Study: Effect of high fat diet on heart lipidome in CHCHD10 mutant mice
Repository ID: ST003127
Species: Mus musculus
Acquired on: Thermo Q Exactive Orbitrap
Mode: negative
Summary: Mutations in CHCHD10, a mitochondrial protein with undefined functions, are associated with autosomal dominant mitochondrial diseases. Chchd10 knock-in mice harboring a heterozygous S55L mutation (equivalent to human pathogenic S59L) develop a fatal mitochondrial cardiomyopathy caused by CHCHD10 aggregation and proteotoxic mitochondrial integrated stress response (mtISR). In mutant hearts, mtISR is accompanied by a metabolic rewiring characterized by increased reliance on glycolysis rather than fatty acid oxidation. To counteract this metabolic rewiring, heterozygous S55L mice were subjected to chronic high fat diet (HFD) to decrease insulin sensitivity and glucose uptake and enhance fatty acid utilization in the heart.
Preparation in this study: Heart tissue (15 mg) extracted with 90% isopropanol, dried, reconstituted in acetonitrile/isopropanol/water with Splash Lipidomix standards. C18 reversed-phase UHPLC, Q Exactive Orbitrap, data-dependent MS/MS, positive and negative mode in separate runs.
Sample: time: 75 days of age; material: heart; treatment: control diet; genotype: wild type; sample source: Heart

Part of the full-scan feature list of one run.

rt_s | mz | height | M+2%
1088 | 1496.0488 | 1.4e5 | -
1088 | 1480.0769 | 1.3e5 | -
1089 | 249.9779 | 1.2e5 | -
1089 | 894.5875 | 1.1e5 | -
1090 | 672.4981 | 2.4e5 | -
1090 | 860.5361 | 2.0e5 | -
1090 | 833.5707 | 1.2e5 | -
1091 | 862.5972 | 5.8e5 | -
1091 | 1472.0476 | 4.6e5 | -
1091 | 1237.7787 | 4.5e5 | -
1091 | 865.5729 | 3.7e5 | -
1091 | 1526.1112 | 3.4e5 | -
1091 | 1555.1294 | 2.7e5 | -
1091 | 1506.0873 | 2.5e5 | -
1091 | 908.5186 | 2.1e5 | -
1091 | 1572.1266 | 2.1e5 | -
1091 | 726.5259 | 1.8e5 | -
1091 | 806.4815 | 1.2e5 | -
1091 | 1481.0754 | 1.1e5 | -
1092 | 1498.0689 | 4.2e5 | 57
1092 | 901.5809 | 2.0e5 | -
1092 | 862.5238 | 1.3e5 | -
1094 | 842.5936 | 3.1e5 | -
1094 | 1598.1384 | 1.9e5 | -
1094 | 889.5431 | 1.8e5 | -
1096 | 1533.1088 | 3.8e5 | -
1096 | 928.5917 | 3.6e5 | -
1096 | 201.3974 | 3.5e5 | -
1096 | 675.4974 | 3.2e5 | -
1096 | 824.5805 | 2.7e5 | -
1096 | 777.5549 | 1.5e5 | -
1096 | 233.1543 | 8.9e4 | -
1096 | 294.1791 | 5.7e4 | -
1097 | 1221.7842 | 5.8e5 | -
1097 | 715.5731 | 5.6e5 | -
1097 | 1335.1138 | 4.9e5 | -
1097 | 843.5886 | 3.7e5 | -
1097 | 888.5371 | 2.7e5 | -
1097 | 934.5346 | 2.6e5 | -
1097 | 564.5038 | 1.9e5 | -
1097 | 201.2721 | 1.8e5 | -
1097 | 765.5653 | 1.4e5 | -
1098 | 864.6124 | 5.3e5 | -
1098 | 823.7178 | 9.9e4 | -
1099 | 1585.1927 | 5.8e5 | 52
1099 | 1305.0837 | 3.6e5 | -
1099 | 1532.1063 | 2.7e5 | -
1099 | 1385.1319 | 2.1e5 | -
1100 | 568.4943 | 2.5e5 | -
1100 | 207.2571 | 2.2e5 | -
1100 | 1584.1347 | 2.2e5 | -
1102 | 213.9015 | 3.5e5 | -
1102 | 984.5501 | 2.0e5 | -
1102 | 213.7760 | 1.0e5 | -
1103 | 938.5538 | 2.6e5 | -
1103 | 906.5618 | 1.5e5 | -
1104 | 914.5860 | 4.3e5 | -
1104 | 948.5940 | 3.7e5 | -
1104 | 870.5777 | 3.1e5 | -
1104 | 865.6159 | 2.9e5 | -
1105 | 796.5781 | 3.2e5 | -
1105 | 897.5979 | 3.0e5 | -
1105 | 1524.1005 | 2.5e5 | -
1105 | 205.4102 | 1.8e5 | -
1105 | 834.6049 | 1.7e5 | -
1106 | 906.6224 | 3.2e5 | -
1106 | 827.6293 | 3.1e5 | -
1106 | 594.5350 | 2.9e5 | -
1106 | 1521.1379 | 2.6e5 | -
1106 | 1466.9711 | 2.3e5 | -
1107 | 850.5614 | 4.1e5 | -
1107 | 786.5462 | 2.6e5 | -
1109 | 792.4845 | 4.2e5 | -
1109 | 977.6245 | 3.6e5 | -
1110 | 920.4969 | 5.0e5 | -
1110 | 1553.0770 | 4.2e5 | -
1110 | 1525.1030 | 3.0e5 | -
1110 | 741.5854 | 2.9e5 | -
1111 | 752.5502 | 3.7e5 | -
1112 | 814.5595 | 5.1e5 | -
1112 | 890.5834 | 4.8e5 | -
1112 | 790.3989 | 4.6e5 | -
1112 | 1580.0831 | 4.5e5 | -
1112 | 1542.0841 | 4.4e5 | -
1112 | 740.5242 | 3.6e5 | -
1112 | 1558.0861 | 3.3e5 | -
1112 | 977.4722 | 2.8e5 | -
1112 | 763.5351 | 2.6e5 | -
1112 | 814.5971 | 1.9e5 | -
1113 | 874.5023 | 5.6e5 | -
1113 | 1516.0733 | 4.8e5 | 60
1113 | 819.5698 | 4.2e5 | -
1113 | 888.5142 | 3.9e5 | -
1113 | 890.4665 | 2.8e5 | -
1113 | 327.2326 | 2.3e5 | -
1114 | 795.5551 | 4.3e5 | -
1114 | 789.9340 | 2.9e5 | -
1114 | 859.6185 | 2.9e5 | -
1114 | 921.5016 | 2.5e5 | -
1114 | 1480.8913 | 1.6e5 | -
